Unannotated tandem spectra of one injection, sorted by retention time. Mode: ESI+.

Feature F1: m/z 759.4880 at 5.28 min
 ProductMz  intensity
=====================
  612.4703         22
  611.4666         47
  610.3572          8
  609.3541         20
  544.4063         14
  543.4020         36
  529.3854         11
  512.3773         10
  511.3749         29
  505.3488          7
  491.3608          6
  490.3573         34
  489.3536        100
  467.3050          7
  466.2964         15
  465.2930         55
  463.2916          9
  460.2987          7
  437.3353          7
  423.2689          9
  351.2436         13
  335.2476          8
  320.2168          7
  319.2136         37
  317.2365         15
  317.1986          7
  277.2031         21
  262.2112          6
  261.2071         27
  243.1953         11
  229.1271         20
  155.0841          9
  154.9876          6
  149.1097          9
  135.0928          7
  109.0738         10

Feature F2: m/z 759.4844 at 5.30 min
 ProductMz  intensity
=====================
  612.4705         21
  611.4672         43
  610.3601          6
  609.3533         15
  544.4058         12
  543.4019         27
  529.3869          9
  512.3779          8
  511.3750         19
  505.3490          6
  491.3588          6
  490.3582         32
  489.3535         83
  467.3083         10
  465.2938         17
  463.2824          6
  423.2687          7
  351.2425         17
  335.2483          8
  320.2166         11
  319.2135        100
  317.2357         13
  317.1980         41
  297.2294          6
  279.2194         13
  277.2032         21
  261.2075         20
  243.1954          9
  229.1280         17
  184.0522          6
  161.1106          6
  155.0845          9
  154.9875          5
  149.1099          7
  135.0923          8
  109.0740         11

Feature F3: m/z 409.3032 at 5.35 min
 ProductMz  intensity
=====================
  409.3037        100
  407.2747         29
  391.2910         85
  381.3054         31
  363.2954         52
  267.1601         68
  265.1447         34
  249.1485         32
  247.1332         31
  239.1633         39
  238.1555         37
  237.1479         59
  235.1313         37
  227.1259         30
  225.1109         32
  223.1308         63
  221.1142         29
  211.1305         48
  209.1154         37
  199.1288         34
  197.1133         88
  195.0980         55
  185.1120         64
  183.0965         68
  181.0814         37
  173.0757         44
  171.0961         36
  169.0803         36
  159.0947         37
  157.0788         61
  155.0622         34
  145.0780         71
  143.0616         35
  133.0773         33
  131.0611         77
  107.0581         34

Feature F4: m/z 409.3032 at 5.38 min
 ProductMz  intensity
=====================
  409.3022         78
  407.2781         91
  391.2920         75
  389.2940         88
  363.2937         56
  283.1561         47
  267.1609         84
  266.1506         46
  265.1445         98
  249.1488         49
  247.1314         68
  238.1536         47
  237.1478         90
  235.1304         44
  227.1263         55
  223.1294         95
  221.1158         50
  211.1303         63
  209.1148         83
  197.1130         91
  195.0975         79
  185.1129         51
  183.0978         75
  181.0811         56
  173.0754         57
  169.0796         59
  159.0958         51
  157.0788         65
  155.0633         55
  145.0772        100
  143.0613         46
  131.0603         74
  130.0254         48
  107.0578         55
   81.0397         58
   69.0369         51

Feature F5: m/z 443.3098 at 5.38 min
 ProductMz  intensity
=====================
  443.3062         49
  425.2989         72
  408.2892         35
  407.2872        100
  294.2318         56
  283.1566         84
  265.1444         66
  255.1609         39
  225.1083         37
  215.1257         65
  213.1111         36
  201.1089         39
  199.0929         40
  197.1118         39
  187.0924         50
  185.0772         51
  183.0975         36
  175.0898         46
  173.0762         45
  169.0791         38
  161.0752         56
  159.0582         41
  157.0786         39
  149.0715         44
  147.0934         49
  147.0576         39
  145.0784         67
  143.0611         36
  133.0769         66
  121.0749         38
  119.0597         46
  109.0734         69
  107.0576         52
  105.0422         48
   95.0567         52
   69.0379         51

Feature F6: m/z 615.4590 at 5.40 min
 ProductMz  intensity
=====================
  486.2563          3
  320.2169         20
  319.2134        100
  318.2012          3
  317.1974         17

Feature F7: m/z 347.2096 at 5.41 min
 ProductMz  intensity
=====================
  347.2099        100
  345.2335         27
  331.2086          6
  315.1811         56
  296.2165          6
  279.2252          5
  278.1998          5
  260.2018          6
  235.1184          6
  217.1077          5
  195.0997          7
  173.1113          5
  163.0538          5
  161.0697          5
  159.0971          7
  159.0583          7
  152.9994          7
  152.0899          6
  149.1096          7
  146.0382          7
  131.0593          7
  109.0752         19
  105.0411          7
   99.0513          6
   95.0577          8
   93.0408          5
   91.0240          6
   81.0403         18

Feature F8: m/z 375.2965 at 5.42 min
 ProductMz  intensity
=====================
  375.2960        100
  305.2141          4
  291.1978          4
  263.1651          5
  261.1498          4
  252.1664          7
  251.1634         47
  250.1554         72
  249.1485         75
  236.1363         15
  235.1319         53
  234.1241         13
  224.1372          5
  223.1307         27
  222.1217         10
  221.1150         10
  211.1302         13
  210.1210         11
  209.1144         33
  208.1063         13
  207.0989         10
  197.1129         12
  196.1037          7
  195.0974         24
  194.0901          6
  193.0822          6
  183.0961          8
  182.0885          4
  181.0803          5
  171.0960          4
  169.0795          5
  159.0941          5
  157.0787         32
  155.0622          6
   83.0550          4
   69.0378          7

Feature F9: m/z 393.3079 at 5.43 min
 ProductMz  intensity
=====================
  376.3001         25
  375.2959         91
  305.2144          7
  291.1990          8
  267.1595         10
  252.1677          9
  251.1631         62
  250.1557         88
  249.1487        100
  236.1372         16
  235.1318         59
  234.1238         23
  223.1308         34
  222.1221         13
  221.1151         17
  211.1301         18
  210.1199         13
  209.1143         40
  208.1058         20
  207.0989         19
  197.1129         16
  196.1028         11
  195.0974         34
  194.0893          7
  193.0817         10
  183.0965         14
  182.0890          7
  181.0808         10
  175.0914         14
  171.0957          7
  169.0800          9
  158.0830          7
  157.0789         53
  142.0539          7
   83.0550         10
   69.0375         12

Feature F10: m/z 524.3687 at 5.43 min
 ProductMz  intensity
=====================
  524.3674         19
  521.3038          3
  506.3555          5
  471.3904          4
  466.2926          4
  362.2602          3
  341.2938          4
  185.0574          7
  184.0536        100
  124.9746          6
  104.0791         25
   86.0666          5

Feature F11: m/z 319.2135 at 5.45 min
 ProductMz  intensity
=====================
  319.2134        100
  317.1970         11
  317.1666         10
  290.2004          4
  281.0565          3
  271.1544          4
  253.1467          5
  227.1687          9
  227.1284          3
  225.1468         10
  202.0828          3
  192.1626          4
  192.1212          9
  191.1597          9
  189.0747          4
  177.0690          5
  175.0898          4
  169.0821          4
  161.0754          4
  159.0956          7
  145.0788          9
  133.0767          5
  131.0608          3
  123.0907          4
  121.0760          5
  120.0618          4
  119.0609          5
  109.0740          7
  107.0550          3
  105.0426          7
   97.0364          7
   95.0588          5
   95.0196          5
   93.0405          4
   91.0248          5
   83.0547          6

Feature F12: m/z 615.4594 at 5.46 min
 ProductMz  intensity
=====================
  613.4034          7
  613.3169          3
  612.3669          3
  601.3640          3
  521.3781          5
  519.3675          4
  465.2887          3
  349.2172          4
  347.2098         10
  333.1978          3
  321.2303          3
  321.1688          3
  320.2183         29
  319.2136        100
  318.2018          8
  317.1992         42
  295.2184          4
  293.1981          6
  283.1627          3
  277.2028          6
  184.0538          7
  161.1108          4
  147.0926          4
  135.0887          3
  132.0761          3
  121.0779          3
   83.0182          4

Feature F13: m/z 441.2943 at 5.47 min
 ProductMz  intensity
=====================
  425.3008          7
  371.2123         11
  345.1968          5
  325.2059          4
  318.1669         20
  317.1637        100
  299.1515          8
  272.1598         11
  271.1556         40
  269.1397          4
  267.1614          5
  253.1429         16
  243.1592         16
  229.1057          6
  227.1630          4
  225.1475         17
  217.1055         16
  203.0884         14
  201.1084          5
  199.0927          4
  191.0863          6
  189.1079         11
  177.0701          6
  175.0913         15
  173.0755          9
  171.0956          4
  161.0746          9
  159.0574          5
  157.0779          5
  147.0945          4
  145.0779          5
  133.0768          4
  121.0751          4
  107.0578          5
  105.0423          4
   69.0376          8

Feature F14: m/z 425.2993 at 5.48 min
 ProductMz  intensity
=====================
  425.2963         98
  409.3018         52
  407.2871        100
  391.2902         48
  381.3076         52
  379.2915         89
  379.2381         44
  335.2456         81
  283.1563         49
  267.1599         43
  265.1444         43
  255.1587         44
  253.1442         65
  239.1633         47
  237.1487         65
  227.1261         60
  225.1466         49
  223.1314         45
  211.1301         49
  209.1143         66
  199.1291         77
  197.1134         69
  195.0973         50
  185.1129         42
  185.0764         54
  183.0966         55
  173.0750         55
  171.0970         54
  169.0802         49
  161.1100         51
  159.0943         64
  157.0788         58
  145.0775         69
  121.0747         44
  119.0595         44
  107.0578         50

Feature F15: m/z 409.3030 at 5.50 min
 ProductMz  intensity
=====================
  409.3022         69
  407.2869         37
  391.2915         99
  389.2762         61
  363.2950         53
  361.2801         67
  267.1601         48
  247.1316         45
  239.1633         44
  239.1265         39
  238.1546         46
  237.1472         78
  235.1318         47
  223.1307         52
  221.1145         54
  211.1302         57
  209.1151         76
  199.1288         68
  197.1134         98
  195.0983         75
  185.1126         65
  183.0974        100
  181.0810         37
  171.0954         54
  169.0800         50
  159.0951         67
  157.0783         83
  155.0631         39
  147.0935         40
  145.0774         86
  143.0618         58
  133.0768         54
  131.0607         51
  119.0589         38
  107.0580         41
  105.0421         38

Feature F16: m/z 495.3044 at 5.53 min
 ProductMz  intensity
=====================
  495.3045        100
  493.3469          3
  493.2888          3
  465.3149          1
  465.2904          1
  464.2820          1
  463.2807          2
  443.3159          1
  371.2105          1
  365.2184          1
  295.1204          1
  277.2030          1
  173.0745          1
  135.0930          1
  119.0576          1
  107.0576          1

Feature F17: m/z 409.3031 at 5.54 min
 ProductMz  intensity
=====================
  409.3007         37
  407.2879         78
  391.2921         46
  390.2763         32
  389.2772         95
  361.2811        100
  267.1611         53
  265.1481         36
  249.1471         39
  247.1316         38
  237.1468         47
  235.1316         56
  227.1243         46
  223.1306         44
  221.1160         33
  209.1130         48
  207.0974         50
  199.1306         62
  197.1134         91
  195.0967         54
  185.1125         45
  183.0977         69
  181.0799         40
  173.0761         44
  169.0796         34
  163.1262         35
  159.0965         45
  157.0785         65
  155.0630         36
  145.0784         69
  143.0627         42
  133.0774         54
  131.0609         31
  121.0753         48
  107.0581         53
   93.0408         38

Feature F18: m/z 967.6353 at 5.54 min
 ProductMz  intensity
=====================
  965.6080         13
  964.6130         14
  964.5424         11
  675.3910         10
  673.4063         13
  672.3925         11
  671.3975         12
  669.4357         17
  669.3790         20
  575.4965         15
  531.3205         10
  527.3176         12
  513.3174         22
  513.2770         13
  511.3372         16
  511.2992         17
  510.3215         17
  509.2899         21
  507.3130         20
  505.3057         10
  499.3177         13
  497.3225         60
  496.3008         36
  495.3053        100
  494.2850         13
  493.2916         21
  491.3532         10
  481.2896         17
  480.3091         20
  479.3067         54
  477.2783         10
  475.2946         10
  355.1763         12
  337.2622         11
  277.2019         15
  184.0531         20

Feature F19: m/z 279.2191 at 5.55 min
 ProductMz  intensity
=====================
  277.2030          7
  205.0856          7
  177.1425          6
  165.1073          6
  161.1154          7
  159.0949         13
  155.0617          8
  151.1257          6
  149.1090         22
  148.9992         48
  147.0923         12
  135.0926         42
  135.0556         13
  133.0768         22
  131.0605         16
  123.0932          8
  123.0566          9
  121.0749         51
  119.0569          7
  117.0427          9
  109.0737         35
  107.0586         65
  105.0438         22
   97.0359          9
   95.0569        100
   95.0225          7
   94.0451         13
   93.0411         70
   91.0243         36
   83.0560         12
   83.0187          6
   81.0388         80
   79.0233         37
   77.0077          6
   69.0377          7
   67.0211         29

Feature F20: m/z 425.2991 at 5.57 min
 ProductMz  intensity
=====================
  425.2975         85
  409.3015         51
  407.2886         63
  405.3083         75
  391.2925         39
  319.1943        100
  283.1551         65
  267.1605         34
  265.1443         45
  253.1460         45
  237.1459         35
  235.1314         42
  227.1272         36
  223.1315         40
  215.1247         34
  213.1104         45
  197.1144         51
  191.0880         56
  189.0708         66
  187.0929         33
  183.0956         36
  175.0926         35
  173.0754         79
  171.0943         41
  163.1268         38
  161.0752         33
  159.0950         50
  157.0789         36
  147.0943         59
  145.0794         53
  133.0760         50
  119.0595         34
  107.0582         38
   95.0567         53
   93.0413         33
   69.0364         45

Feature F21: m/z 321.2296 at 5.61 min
 ProductMz  intensity
=====================
  321.2311        100
  303.2216          5
  265.1643          5
  251.1500          7
  233.1363          7
  221.1369          6
  219.1224         13
  201.1435          9
  195.1195          6
  187.1270          6
  175.1262         11
  173.1110         10
  165.1064          5
  163.1257          7
  163.0906          7
  161.1117          5
  159.0948         12
  157.0800          6
  151.0893          6
  149.1086          6
  149.0730          7
  147.0939          7
  145.0775          8
  135.0926         10
  135.0552         11
  133.0767         14
  131.0616          6
  121.0750         12
  119.0583         12
  109.0738          8
  107.0577         13
  105.0420         13
   95.0570         13
   93.0412          8
   83.0546         20
   81.0400          5

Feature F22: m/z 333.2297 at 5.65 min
 ProductMz  intensity
=====================
  333.2275         77
  331.2944          7
  331.2079          8
  319.2627         35
  317.1680          4
  304.1835          4
  302.2037          4
  301.2532         17
  301.2039          6
  289.2474          4
  271.1883         10
  239.0772          4
  202.1109          4
  201.1408          4
  189.1095          5
  177.1099          4
  173.1131          4
  163.0987          4
  149.0701         11
  147.0943          4
  147.0694          5
  146.0807          5
  143.0584          4
  137.0478          8
  133.0529         17
  131.0571          4
  125.0450        100
  121.0780          4
  121.0488         10
  119.0605          8
  109.0477         17
   97.0478         15
   95.0535          4
   93.0402          4
   91.0254          4
   80.0182         19

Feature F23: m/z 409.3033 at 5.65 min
 ProductMz  intensity
=====================
  409.3041         64
  407.2870         40
  391.2916         84
  389.2774         41
  361.2422        100
  320.2014         34
  319.1942         77
  267.1598         53
  265.1449         63
  263.1635         39
  263.1286         33
  249.1473         34
  247.1331         48
  238.1551         37
  237.1483         60
  235.1314         77
  225.1106         42
  223.1302         36
  221.1146         47
  211.1295         50
  209.1140         61
  207.0998         34
  197.1144         72
  195.0967         70
  185.1135         46
  183.0955         78
  181.0820         36
  173.0741         55
  171.0964         59
  157.0791         75
  147.0927         37
  145.0779         67
  143.0616         40
  131.0596         54
  105.0423         35
   93.0413         47

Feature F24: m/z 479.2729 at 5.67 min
 ProductMz  intensity
=====================
  479.2732        100
  477.2947          6
  477.2569          6
  476.2472          2
  463.2759          3
  445.2716          2
  372.2142         14
  371.2103         60
  354.2029          4
  353.1989         17
  326.2080          5
  325.2035         22
  229.0668          7

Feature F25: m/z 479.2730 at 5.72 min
 ProductMz  intensity
=====================
  479.2727        100
  372.2152         12
  371.2109         52
  354.2035          4
  353.1997         14
  326.2068          4
  325.2038         15
  229.0668          3

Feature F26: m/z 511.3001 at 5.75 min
 ProductMz  intensity
=====================
  511.2997        100
  493.2527          2
  492.3439          4
  372.2145         16
  371.2108         69
  368.2134          3
  354.2016          4
  353.2003         16
  326.2076          3
  325.2032         14
  229.0668          4

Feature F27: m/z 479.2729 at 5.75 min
 ProductMz  intensity
=====================
  479.2726        100
  477.2990          6
  445.3368          2
  427.3185          4
  390.2544          5
  373.2208          3
  372.2149         11
  371.2123         47
  365.1706          5
  364.1664         17
  363.1642          6
  355.2134          4
  353.1995          9
  351.1851          2
  337.2610          5
  335.2143          2
  325.2026          4
  322.2579          3
  309.1049          4
  308.1019         22
  307.0987         12
  253.0416          2
  252.0342         15
  251.0324         18
  229.0664          2
  227.1621          3
  215.1298          2
  197.0595          5
  193.1038          2
  155.0837          3
  145.0775          2
  137.0368          2
  131.0211          2
  124.0139          3
  107.0573          2
  105.0429          4

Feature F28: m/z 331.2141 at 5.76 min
 ProductMz  intensity
=====================
  331.2128        100
  329.2331          4
  255.2023          3
  247.0717          5
  229.1127          2
  227.1319          3
  203.0889          5
  199.1369          3
  185.0808          3
  173.1080          2
  173.0805          4
  171.0948          5
  167.0663          3
  161.0368          6
  159.0965          6
  159.0593          4
  149.1095         14
  147.0973          3
  145.0783          4
  143.0626          8
  135.0931          4
  131.0579          3
  121.0765          8
  119.0590          4
  107.0577          8
   97.0727          3
   95.0571          8
   93.0404          8
   81.0403          4

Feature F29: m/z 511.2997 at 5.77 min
 ProductMz  intensity
=====================
  511.3001        100
  509.3518          3
  509.3242          2
  509.2845          2
  492.3440          4
  467.3070          2
  372.2151         12
  371.2104         51
  354.2061          3
  353.1995         14
  326.2068          3
  325.2029         12
  229.0679          3

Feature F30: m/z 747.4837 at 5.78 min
 ProductMz  intensity
=====================
  632.4963         10
  631.4935         23
  615.4880          6
  614.4846         26
  613.4813         54
  546.3878          6
  533.4078          7
  532.4047         35
  531.4014         88
  493.3733          7
  492.3730         35
  491.3697        100
  351.2434         11
  338.2691          7
  337.2650         24
  295.2147          5
  278.2065         14
  277.2030         39
  269.1613          7
  263.2230         18
  259.1913          5
  245.2117          5
  229.1273          6
  161.1114          6
  155.0844          8
  154.9879         10
  151.0890          6
  149.1094          9
  147.0932          6
  135.0929          5
  133.0769          5
  123.0914          5
  121.0759          6
  109.0742         11
   95.0570          7
   81.0394          5

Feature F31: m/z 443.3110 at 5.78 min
 ProductMz  intensity
=====================
  425.2968         84
  407.2853         39
  382.3022         39
  381.3047         47
  379.2918         47
  315.2217         54
  301.1679         38
  285.1720         41
  283.1569         40
  267.1594         54
  255.1596         77
  227.1245         41
  201.0728         40
  199.1295         44
  197.1147         48
  191.0871         59
  185.1129         58
  183.0972         44
  173.0760         59
  161.1090         64
  161.0747         48
  157.0776         43
  149.1091        100
  147.0939         91
  145.0777         86
  135.0928         44
  133.0776         61
  131.0600         41
  121.0752         53
  109.0739         40
  107.0582         51
   95.0573         54
   93.0402         69
   83.0554         78
   81.0400         40
   69.0370         60

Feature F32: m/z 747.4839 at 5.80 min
 ProductMz  intensity
=====================
  632.4952          8
  631.4927         16
  629.4758          3
  615.4872          4
  614.4858         18
  613.4830         37
  611.4662          5
  532.4054         16
  531.4028         37
  493.3779          7
  492.3726         33
  491.3693        100
  351.2460          7
  338.2668          4
  337.2633         19
  310.2009         12
  295.2131          4
  278.2058          7
  277.2036         25
  269.1615          4
  263.2229         11
  259.1914          4
  245.2100          4
  229.1259          8
  184.0535          5
  175.1277          3
  173.0958          5
  161.1110          5
  155.0895          8
  154.9876         10
  149.1096          5
  123.0910          4
  121.0751          4
  109.0739         11
  100.0835         10
   95.0567          7

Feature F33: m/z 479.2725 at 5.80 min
 ProductMz  intensity
=====================
  479.2722        100
  477.2885          9
  476.3072          3
  463.2868          5
  443.3608          4
  437.3031          3
  383.2373          3
  373.2187          3
  372.2155         10
  371.2144         33
  364.1643          4
  355.2165          2
  353.2007          6
  339.1833          3
  322.2618          7
  300.0578          3
  299.0500         14
  297.0687          3
  294.2668          3
  281.0409          5
  251.0285          2
  225.0251          7
  224.0423          3
  223.0476         12
  207.0153          5
  201.1070          3
  175.1270          2
  171.0933          2
  161.1109          2
  159.0929          3
  133.0632          5
  131.0628          2
  125.0685          3
  123.0925          3
  107.0572          2
   95.0574          4

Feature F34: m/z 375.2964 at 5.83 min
 ProductMz  intensity
=====================
  375.2963        100
  373.2877          3
  318.1986          5
  317.1980         12
  280.2114          4
  262.2035          7
  251.1611         12
  250.1547         35
  249.1487         47
  247.1307          5
  237.1487          6
  235.1320         29
  234.1261          5
  225.1464          7
  224.1386          4
  223.1304         11
  221.1161          5
  211.1301          6
  210.1169          3
  209.1143         15
  208.1069          8
  207.0970          5
  202.0897          3
  197.1115          9
  195.0939          5
  183.0970          9
  171.0951          4
  159.0935          4
  157.0778         18
  123.0898          4
  121.0753          4
  109.0739          6
   95.0555          5
   83.0558          7
   81.0398          4
   69.0368          3

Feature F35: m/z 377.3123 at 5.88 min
 ProductMz  intensity
=====================
  377.3120         73
  375.2968          4
  253.1798         10
  252.1714         10
  251.1638         11
  237.1476          6
  225.1460          3
  223.1310          3
  211.1301          6
  209.1139          4
  199.1294          4
  197.1132          8
  195.0967          3
  185.1126          5
  183.0964          7
  171.0959         10
  160.0981          8
  159.0948         58
  158.0830         13
  157.0788        100
  155.0626          5
  149.1093         11
  142.0538          9
  135.0917          3
  121.0750          5
  109.0742          3
  107.0581          6
   95.0567          3
   93.0405          4
   83.0549          4
   81.0392          4

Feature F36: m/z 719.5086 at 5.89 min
 ProductMz  intensity
=====================
  719.5095        100
  717.4862          2
  716.4797          1
  622.4911          1
  621.4818          2
  600.5044          1
  599.5092          1
  576.5063          1
  575.5021          2
  427.2411          1
  424.2677          2
  423.2669          6
  375.2442          1
  368.2427          2
  367.2363          9
  335.2095          1
  319.2115          1
  277.2031          1
  184.0523          1

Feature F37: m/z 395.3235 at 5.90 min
 ProductMz  intensity
=====================
  377.3102         21
  376.2997         25
  375.2962         96
  253.1794         33
  251.1640         97
  250.1557         85
  249.1484         97
  237.1477         26
  236.1368         24
  235.1318         61
  234.1241         21
  225.1470         31
  223.1305         51
  221.1153         26
  213.1461         29
  211.1304         82
  209.1148         51
  208.1057         19
  199.1302         32
  197.1133         50
  196.1039         25
  195.0976         45
  185.1124         27
  183.0967         37
  171.0949         30
  169.0801         35
  159.0945         36
  157.0790        100
  155.0629         23
  145.0778         20
  143.0626         25
  109.0742         21
   95.0567         19
   83.0553         38
   81.0389         22
   69.0376         57

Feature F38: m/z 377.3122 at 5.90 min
 ProductMz  intensity
=====================
  377.3113         49
  375.2958         53
  253.1767          5
  252.1712         11
  251.1627         25
  250.1562         40
  249.1493         39
  237.1455          7
  236.1384          8
  235.1327         28
  234.1231         10
  225.1453          6
  224.1356          6
  223.1305         17
  222.1234          7
  221.1153         10
  211.1310         16
  209.1145         20
  208.1081          8
  207.0986          7
  199.1303          7
  197.1130         16
  195.0974         22
  183.0965          8
  171.0955          9
  159.0947         42
  158.0826         14
  157.0790        100
  149.1088          7
  143.0608          5
  142.0543         10
  107.0575          6
   95.0560          6
   83.0554          6
   81.0393          5
   69.0371          5

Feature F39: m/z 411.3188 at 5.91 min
 ProductMz  intensity
=====================
  411.3183         61
  409.3037         87
  393.3083         98
  391.2921         55
  381.3074         45
  375.2947         50
  363.2954         77
  269.1758         83
  267.1605         72
  265.1439         43
  251.1642         77
  249.1488         49
  239.1641         45
  238.1550         47
  237.1484         69
  227.1263         51
  223.1308         58
  209.1140         57
  199.1299         54
  197.1135         99
  195.0976         75
  183.0968         63
  181.0799         44
  175.0914         48
  171.0960         55
  169.0808         63
  159.0946         49
  157.0785        100
  155.0631         45
  147.0935         46
  145.0770         65
  131.0610         68
  109.0734         49
  105.0422         46
   83.0549         43
   69.0374         45

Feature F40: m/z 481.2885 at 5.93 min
 ProductMz  intensity
=====================
  481.2882        100
  479.3108          1
  373.2265          1
  356.2194         11
  355.2154         46

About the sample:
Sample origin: Ramaria gelatonosa var. oregonensis
MS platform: impact HD
Study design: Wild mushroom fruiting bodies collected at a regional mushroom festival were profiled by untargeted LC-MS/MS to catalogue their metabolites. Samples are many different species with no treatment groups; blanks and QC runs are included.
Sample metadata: material: mushroom fruiting body tissue; extract: methanol; setting: wild collected, mushroom festival, rural
Project: Mount Pisgah Mushrooms 2019 Samples
Tags: Mushrooms, Mount Pisgah
Repository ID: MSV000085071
